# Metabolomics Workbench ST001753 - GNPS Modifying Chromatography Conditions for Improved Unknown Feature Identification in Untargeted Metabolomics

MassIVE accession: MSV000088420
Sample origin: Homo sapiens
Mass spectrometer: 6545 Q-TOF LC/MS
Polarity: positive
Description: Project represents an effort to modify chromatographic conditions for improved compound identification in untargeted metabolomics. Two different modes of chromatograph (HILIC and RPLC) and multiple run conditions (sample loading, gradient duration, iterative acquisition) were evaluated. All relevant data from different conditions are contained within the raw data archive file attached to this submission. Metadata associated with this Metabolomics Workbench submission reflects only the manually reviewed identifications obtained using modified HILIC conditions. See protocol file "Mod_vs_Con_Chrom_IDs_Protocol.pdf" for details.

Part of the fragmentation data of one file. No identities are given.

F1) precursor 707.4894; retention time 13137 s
**s [> 40 %]** 45.0454
**m [10–40 %]** 663.4395 707.4874
**w [≤ 10 %]** 97.0657 222.0936 475.3967 495.2724

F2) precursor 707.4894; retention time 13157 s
**s [> 40 %]** 45.0454 707.4917
**m [10–40 %]** 64.9770 663.4528
**w [≤ 10 %]** 169.1069 307.2103 314.1194 376.3155 575.5408 575.5646 643.7858 690.4468 691.1053

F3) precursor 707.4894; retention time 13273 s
**s [> 40 %]** 45.0450
**m [10–40 %]** 59.0587 663.4414 707.4894
**w [≤ 10 %]** 224.0738 310.1575 363.7768 388.6899 407.3901 532.2427 607.3992 607.8468 642.3905 649.0439

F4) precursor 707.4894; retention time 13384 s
**s [> 40 %]** 45.0454
**m [10–40 %]** 87.0433 707.4857
**w [≤ 10 %]** 59.0613 111.0776 130.1536 139.1489 347.0687 464.1785 480.3800 589.4346 607.3934 622.2616 663.4507

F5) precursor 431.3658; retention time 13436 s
**s [> 40 %]** 45.0454 46.0425 119.0839
**m [10–40 %]** 133.0831 135.0824 169.0844 378.1946 415.2569
**w [≤ 10 %]** 43.0173 79.0556 115.0562 177.1123 206.9771 211.0930 213.1061 231.0831 247.1625 311.1626 312.2924 350.3019 416.2794

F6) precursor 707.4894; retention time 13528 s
**s [> 40 %]** 45.0455 707.4877
**m [10–40 %]** 427.2552 623.2587 663.4518
**w [≤ 10 %]** 89.0560 212.8929 301.2779 456.6859

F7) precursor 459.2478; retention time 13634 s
**s [> 40 %]** 45.0452
**m [10–40 %]** 119.0846 195.0944
**w [≤ 10 %]** 96.9227 109.0973 147.0652 238.1110 241.2265 255.1338 283.0240 283.0417 284.2641 367.2279 403.2288 425.1965

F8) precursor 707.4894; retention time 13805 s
**s [> 40 %]** 45.0450
**m [10–40 %]** 663.4605 707.4901
**w [≤ 10 %]** 280.1161 282.1345 284.9738 607.3936 664.4595 667.6405

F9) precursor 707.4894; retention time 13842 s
**s [> 40 %]** 45.0453
**m [10–40 %]** 663.4552 707.4886
**w [≤ 10 %]** 59.0586 84.0804 114.8887 123.0422 329.1531 361.8628 480.8448 551.3215 570.9781 689.6357

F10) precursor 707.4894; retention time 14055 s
**s [> 40 %]** 45.0456
**m [10–40 %]** 101.0593 707.4943
**w [≤ 10 %]** 150.8287 161.0967 165.0643 316.9536 317.1732 435.7730 607.4048 662.0528 663.4623

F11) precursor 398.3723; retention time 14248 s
**s [> 40 %]** 45.0451
**w [≤ 10 %]** 65.0367 100.1076 123.0773 153.0495 178.0568 233.1154 285.9789 378.1765 380.2550
